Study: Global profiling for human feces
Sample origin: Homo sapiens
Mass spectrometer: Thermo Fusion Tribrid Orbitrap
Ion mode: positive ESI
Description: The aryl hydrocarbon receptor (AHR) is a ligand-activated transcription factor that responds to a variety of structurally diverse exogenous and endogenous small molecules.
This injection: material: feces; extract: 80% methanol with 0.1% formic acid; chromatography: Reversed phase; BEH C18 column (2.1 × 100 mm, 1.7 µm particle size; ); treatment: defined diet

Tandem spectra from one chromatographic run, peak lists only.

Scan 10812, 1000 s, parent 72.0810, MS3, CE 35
| m/z | rel. int. |
|---|---|
| 72.0813 | 100 |
| 55.0547 | 51 |
| 57.0580 | 39 |
| 62.7103 | 36 |
| 62.6293 | 32 |

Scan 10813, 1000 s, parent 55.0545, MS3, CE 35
| m/z | rel. int. |
|---|---|
| 53.1971 | 100 |
| 51.9906 | 81 |
| 50.3672 | 77 |
| 52.7603 | 73 |
| 52.8842 | 70 |

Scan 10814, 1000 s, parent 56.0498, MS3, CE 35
| m/z | rel. int. |
|---|---|
| 50.4604 | 100 |
| 53.9376 | 71 |
| 52.5168 | 55 |

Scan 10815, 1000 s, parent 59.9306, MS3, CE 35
| m/z | rel. int. |
|---|---|
| 52.5824 | 100 |
| 55.2314 | 90 |
| 50.7550 | 89 |
| 50.0437 | 86 |
| 54.1445 | 84 |
| 54.0809 | 83 |
| 54.3230 | 82 |
| 54.4991 | 81 |
| 51.2927 | 79 |
| 54.7070 | 76 |

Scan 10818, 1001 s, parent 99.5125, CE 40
| m/z | rel. int. |
|---|---|
| 93.1961 | 100 |
| 63.4866 | 89 |

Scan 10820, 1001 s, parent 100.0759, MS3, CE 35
| m/z | rel. int. |
|---|---|
| 100.0759 | 100 |
| 56.0498 | 35 |

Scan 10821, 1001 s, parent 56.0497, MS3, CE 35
| m/z | rel. int. |
|---|---|
| 53.6078 | 100 |
| 50.4716 | 98 |
| 51.5978 | 93 |
| 51.9488 | 71 |

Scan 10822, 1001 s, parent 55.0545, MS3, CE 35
| m/z | rel. int. |
|---|---|
| 53.6933 | 100 |

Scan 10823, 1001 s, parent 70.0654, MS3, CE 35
| m/z | rel. int. |
|---|---|
| 70.0653 | 100 |
| 63.4756 | 10 |
| 64.5474 | 8 |

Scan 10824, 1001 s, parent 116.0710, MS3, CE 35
| m/z | rel. int. |
|---|---|
| 80.8659 | 100 |
| 102.3336 | 94 |
| 62.8931 | 81 |

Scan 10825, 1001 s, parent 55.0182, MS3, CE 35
| m/z | rel. int. |
|---|---|
| 51.7705 | 100 |
| 53.4234 | 87 |
| 52.7530 | 85 |

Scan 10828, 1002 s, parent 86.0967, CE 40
| m/z | rel. int. |
|---|---|
| 86.0966 | 100 |
| 69.0702 | 12 |

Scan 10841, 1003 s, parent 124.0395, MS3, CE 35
| m/z | rel. int. |
|---|---|
| 124.0397 | 100 |
| 80.0497 | 39 |
| 78.0342 | 32 |
| 83.0608 | 14 |
| 115.6942 | 12 |
| 77.0759 | 11 |

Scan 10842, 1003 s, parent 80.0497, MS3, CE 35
| m/z | rel. int. |
|---|---|
| 80.0497 | 100 |
| 53.0388 | 19 |
| 68.2525 | 5 |

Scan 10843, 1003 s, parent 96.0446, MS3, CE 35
| m/z | rel. int. |
|---|---|
| 96.0445 | 100 |
| 78.0342 | 11 |
| 77.5927 | 8 |

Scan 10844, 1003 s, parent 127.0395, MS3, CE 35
| m/z | rel. int. |
|---|---|
| 127.0392 | 100 |
| 84.3558 | 42 |
| 108.0266 | 37 |
| 111.1545 | 34 |

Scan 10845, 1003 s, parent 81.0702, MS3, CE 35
| m/z | rel. int. |
|---|---|
| 68.4097 | 100 |
| 69.0053 | 95 |
| 78.3395 | 91 |
| 68.1667 | 90 |
| 69.9526 | 84 |
| 62.5965 | 83 |
| 70.5098 | 83 |
| 68.4698 | 82 |
| 78.2469 | 80 |
| 65.0808 | 80 |
| 58.1506 | 77 |
| 72.2007 | 77 |
| 62.9004 | 75 |
| 70.4994 | 74 |
| 57.6888 | 74 |
| 57.6709 | 73 |
| 62.6440 | 70 |
| 52.0469 | 70 |
| 59.9803 | 68 |
| 61.1748 | 68 |

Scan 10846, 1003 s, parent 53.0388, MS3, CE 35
| m/z | rel. int. |
|---|---|
| 51.0486 | 100 |

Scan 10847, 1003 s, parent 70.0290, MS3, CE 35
| m/z | rel. int. |
|---|---|
| 53.1101 | 100 |
| 57.1697 | 76 |
| 57.8570 | 73 |
| 65.4457 | 73 |
| 56.2315 | 71 |
| 56.6779 | 70 |
| 65.4377 | 69 |
| 62.8696 | 69 |
| 59.6546 | 65 |
| 61.6864 | 65 |
| 63.6300 | 62 |
| 53.4141 | 60 |
| 63.8481 | 59 |
| 59.5032 | 53 |

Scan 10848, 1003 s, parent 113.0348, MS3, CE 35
| m/z | rel. int. |
|---|---|
| 52.8984 | 100 |
| 63.3445 | 95 |
| 97.5686 | 94 |
| 78.6386 | 93 |
| 69.5139 | 91 |
| 61.1007 | 89 |
| 84.1537 | 88 |
| 59.8478 | 88 |
| 108.2299 | 87 |
| 64.7109 | 85 |
| 89.6963 | 85 |
| 60.0959 | 82 |
| 108.7298 | 82 |
| 78.7558 | 81 |
| 102.3068 | 81 |
| 57.2883 | 79 |
| 52.3391 | 79 |
| 94.0217 | 78 |
| 58.0009 | 77 |
| 107.8597 | 76 |
| 61.0333 | 75 |
| 53.9640 | 73 |

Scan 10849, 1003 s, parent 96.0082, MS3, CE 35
| m/z | rel. int. |
|---|---|
| 75.6449 | 100 |
| 76.9494 | 85 |

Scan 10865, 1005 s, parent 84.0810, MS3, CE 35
| m/z | rel. int. |
|---|---|
| 84.0810 | 100 |
| 56.0496 | 54 |
| 55.0546 | 12 |
| 57.9459 | 4 |

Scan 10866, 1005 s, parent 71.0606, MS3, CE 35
| m/z | rel. int. |
|---|---|
| 71.0606 | 100 |
| 56.0374 | 46 |
| 55.0293 | 36 |

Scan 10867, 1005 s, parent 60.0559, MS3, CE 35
| m/z | rel. int. |
|---|---|
| 52.7430 | 100 |

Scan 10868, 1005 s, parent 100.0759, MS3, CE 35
| m/z | rel. int. |
|---|---|
| 100.0762 | 100 |
| 56.0497 | 33 |
| 51.5539 | 22 |

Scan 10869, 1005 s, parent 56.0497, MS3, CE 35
| m/z | rel. int. |
|---|---|
| 52.3623 | 100 |
| 53.4792 | 96 |
| 53.0206 | 92 |

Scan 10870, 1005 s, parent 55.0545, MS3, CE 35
| m/z | rel. int. |
|---|---|
| 52.9172 | 100 |
| 52.7602 | 99 |
| 50.3928 | 88 |

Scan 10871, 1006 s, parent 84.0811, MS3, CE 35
| m/z | rel. int. |
|---|---|
| 65.1678 | 100 |
| 56.5161 | 97 |

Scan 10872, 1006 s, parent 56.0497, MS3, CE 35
| m/z | rel. int. |
|---|---|
| 52.9503 | 100 |
| 51.3638 | 76 |
| 52.1625 | 75 |
| 50.9887 | 75 |
| 51.1808 | 72 |
| 50.2915 | 69 |

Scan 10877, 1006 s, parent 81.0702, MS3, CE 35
| m/z | rel. int. |
|---|---|
| 69.8210 | 100 |
| 60.1968 | 96 |
| 69.7675 | 94 |
| 72.9129 | 83 |
| 53.4269 | 82 |
| 70.3142 | 80 |
| 52.4009 | 78 |
| 56.2954 | 77 |
| 64.0671 | 72 |
| 66.7199 | 72 |
| 53.4928 | 70 |
| 54.9991 | 68 |
| 59.0624 | 67 |
| 52.3929 | 66 |
| 67.0360 | 65 |
| 57.1675 | 64 |

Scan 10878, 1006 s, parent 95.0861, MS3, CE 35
| m/z | rel. int. |
|---|---|
| 67.0547 | 100 |

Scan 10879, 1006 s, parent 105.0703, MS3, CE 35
| m/z | rel. int. |
|---|---|
| 86.3366 | 100 |
| 79.3704 | 94 |

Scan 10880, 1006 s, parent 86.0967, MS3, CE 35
| m/z | rel. int. |
|---|---|
| 61.0242 | 100 |
| 75.2241 | 94 |

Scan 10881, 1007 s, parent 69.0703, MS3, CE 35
| m/z | rel. int. |
|---|---|
| 54.9959 | 100 |
| 52.8322 | 98 |
| 58.4877 | 96 |
| 55.3282 | 94 |
| 62.6955 | 94 |
| 55.3598 | 91 |
| 58.8194 | 90 |
| 59.1482 | 89 |
| 51.7268 | 88 |
| 64.6746 | 87 |
| 58.6270 | 87 |
| 64.4463 | 87 |
| 54.6018 | 86 |
| 62.6377 | 84 |

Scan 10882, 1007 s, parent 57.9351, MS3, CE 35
| m/z | rel. int. |
|---|---|
| 57.9351 | 100 |
| 51.2214 | 44 |
| 52.7454 | 43 |
| 51.7651 | 43 |
| 52.3533 | 39 |
| 51.4365 | 39 |
| 55.1379 | 38 |
| 53.9680 | 38 |
| 51.7026 | 36 |
| 52.5006 | 33 |
| 50.9395 | 29 |

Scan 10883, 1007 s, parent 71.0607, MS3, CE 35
| m/z | rel. int. |
|---|---|
| 71.0607 | 100 |
| 56.0370 | 57 |
| 62.7233 | 42 |
| 65.4010 | 37 |

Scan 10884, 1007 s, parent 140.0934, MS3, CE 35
| m/z | rel. int. |
|---|---|
| 140.0939 | 100 |
| 50.5843 | 76 |
| 124.8194 | 69 |
| 66.2060 | 68 |
| 109.4800 | 64 |

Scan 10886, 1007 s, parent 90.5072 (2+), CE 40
| m/z | rel. int. |
|---|---|
| 57.9351 | 100 |
| 115.9646 | 85 |
| 72.0809 | 71 |
| 116.9722 | 47 |
| 133.9752 | 46 |
| 178.2809 | 39 |
| 97.0097 | 30 |
| 156.9905 | 20 |
| 106.0150 | 14 |
| 77.1782 | 14 |
| 110.2037 | 14 |
| 73.6976 | 13 |
| 56.0501 | 13 |
| 55.2004 | 12 |

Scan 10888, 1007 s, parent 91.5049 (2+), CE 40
| m/z | rel. int. |
|---|---|
| 178.2800 | 100 |
| 59.9306 | 78 |
| 117.9601 | 71 |
| 100.9573 | 33 |
| 74.5550 | 31 |
| 158.3918 | 28 |
| 152.0526 | 28 |
| 65.7091 | 26 |

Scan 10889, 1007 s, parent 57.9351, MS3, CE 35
| m/z | rel. int. |
|---|---|
| 53.3071 | 100 |
| 53.2361 | 83 |
| 50.0236 | 78 |

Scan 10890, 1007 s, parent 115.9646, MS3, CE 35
| m/z | rel. int. |
|---|---|
| 74.9376 | 100 |
| 100.2171 | 79 |
| 108.8352 | 77 |
| 92.4394 | 67 |

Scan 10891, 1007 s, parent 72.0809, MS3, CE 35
| m/z | rel. int. |
|---|---|
| 61.3871 | 100 |
| 55.2366 | 98 |
| 55.2281 | 97 |
| 56.2937 | 97 |
| 52.2579 | 96 |
| 51.4040 | 94 |
| 50.3161 | 92 |
| 64.5564 | 89 |
| 51.0043 | 88 |
| 53.4350 | 88 |
| 56.0338 | 86 |
| 58.4816 | 86 |
| 55.4259 | 84 |
| 54.0477 | 82 |
| 53.8908 | 81 |
| 60.0579 | 80 |
| 50.5167 | 79 |
| 55.6664 | 77 |

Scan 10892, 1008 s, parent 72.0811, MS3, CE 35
| m/z | rel. int. |
|---|---|
| 72.0813 | 100 |
| 57.0576 | 43 |
| 55.0543 | 41 |
| 56.0491 | 32 |

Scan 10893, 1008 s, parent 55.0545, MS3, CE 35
| m/z | rel. int. |
|---|---|
| 53.4126 | 100 |

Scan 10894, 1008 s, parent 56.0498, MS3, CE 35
| m/z | rel. int. |
|---|---|
| 56.0501 | 100 |
| 51.7929 | 96 |
| 51.0502 | 95 |
| 51.2757 | 93 |
| 50.4033 | 91 |
| 51.1503 | 90 |
| 51.8595 | 82 |
| 50.5058 | 76 |
| 51.4270 | 76 |

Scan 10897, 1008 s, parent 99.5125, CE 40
| m/z | rel. int. |
|---|---|
| 54.2826 | 100 |
| 78.7395 | 100 |
| 55.3614 | 94 |
| 67.2235 | 94 |
| 96.8833 | 89 |
| 64.0499 | 89 |

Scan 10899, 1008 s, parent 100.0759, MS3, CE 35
| m/z | rel. int. |
|---|---|
| 100.0759 | 100 |
| 59.8883 | 32 |

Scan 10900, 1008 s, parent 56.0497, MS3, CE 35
| m/z | rel. int. |
|---|---|
| 52.5302 | 100 |
| 51.8154 | 99 |

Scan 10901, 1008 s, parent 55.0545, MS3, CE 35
| m/z | rel. int. |
|---|---|
| 51.4098 | 100 |
| 50.2654 | 88 |

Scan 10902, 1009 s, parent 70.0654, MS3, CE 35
| m/z | rel. int. |
|---|---|
| 70.0653 | 100 |
| 63.7554 | 7 |
| 63.8692 | 7 |
| 60.0610 | 7 |
| 53.3902 | 6 |
| 64.4471 | 6 |
| 55.4671 | 6 |
| 67.4599 | 6 |
| 67.9452 | 6 |
| 61.3098 | 6 |

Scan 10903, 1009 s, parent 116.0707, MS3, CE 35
| m/z | rel. int. |
|---|---|
| 97.5902 | 100 |
| 78.3290 | 84 |
| 67.8744 | 81 |
| 90.3236 | 81 |

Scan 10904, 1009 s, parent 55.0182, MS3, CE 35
| m/z | rel. int. |
|---|---|
| 51.5534 | 100 |
| 52.4671 | 82 |

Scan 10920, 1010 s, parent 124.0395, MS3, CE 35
| m/z | rel. int. |
|---|---|
| 124.0397 | 100 |
| 80.0497 | 46 |
| 78.0341 | 25 |
| 83.0606 | 15 |
| 60.7408 | 12 |
| 80.0889 | 11 |
| 51.3970 | 10 |

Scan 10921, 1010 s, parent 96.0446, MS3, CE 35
| m/z | rel. int. |
|---|---|
| 96.0449 | 100 |
| 78.0344 | 12 |
| 68.0499 | 9 |
| 76.0946 | 9 |

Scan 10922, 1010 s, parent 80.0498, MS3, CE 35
| m/z | rel. int. |
|---|---|
| 80.0498 | 100 |
| 53.0391 | 12 |

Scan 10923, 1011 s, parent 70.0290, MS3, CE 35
| m/z | rel. int. |
|---|---|
| 62.6525 | 100 |
| 67.9221 | 90 |

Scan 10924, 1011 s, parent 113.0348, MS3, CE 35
| m/z | rel. int. |
|---|---|
| 101.8786 | 100 |
| 67.7307 | 98 |
| 70.0155 | 97 |

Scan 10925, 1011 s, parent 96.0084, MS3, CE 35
| m/z | rel. int. |
|---|---|
| 59.7672 | 100 |

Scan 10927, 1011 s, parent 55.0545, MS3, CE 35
| m/z | rel. int. |
|---|---|
| 50.2699 | 100 |
| 52.2662 | 89 |
| 51.6981 | 86 |

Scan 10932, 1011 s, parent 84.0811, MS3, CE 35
| m/z | rel. int. |
|---|---|
| 84.0809 | 100 |
| 56.0498 | 53 |
| 55.0547 | 10 |
| 82.0657 | 7 |
| 53.4764 | 4 |

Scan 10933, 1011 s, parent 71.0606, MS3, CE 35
| m/z | rel. int. |
|---|---|
| 71.0608 | 100 |
| 56.0373 | 32 |

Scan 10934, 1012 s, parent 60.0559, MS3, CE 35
| m/z | rel. int. |
|---|---|
| 57.1073 | 100 |

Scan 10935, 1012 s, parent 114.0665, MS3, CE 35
| m/z | rel. int. |
|---|---|
| 84.6273 | 100 |
| 108.5342 | 91 |
| 56.9058 | 75 |
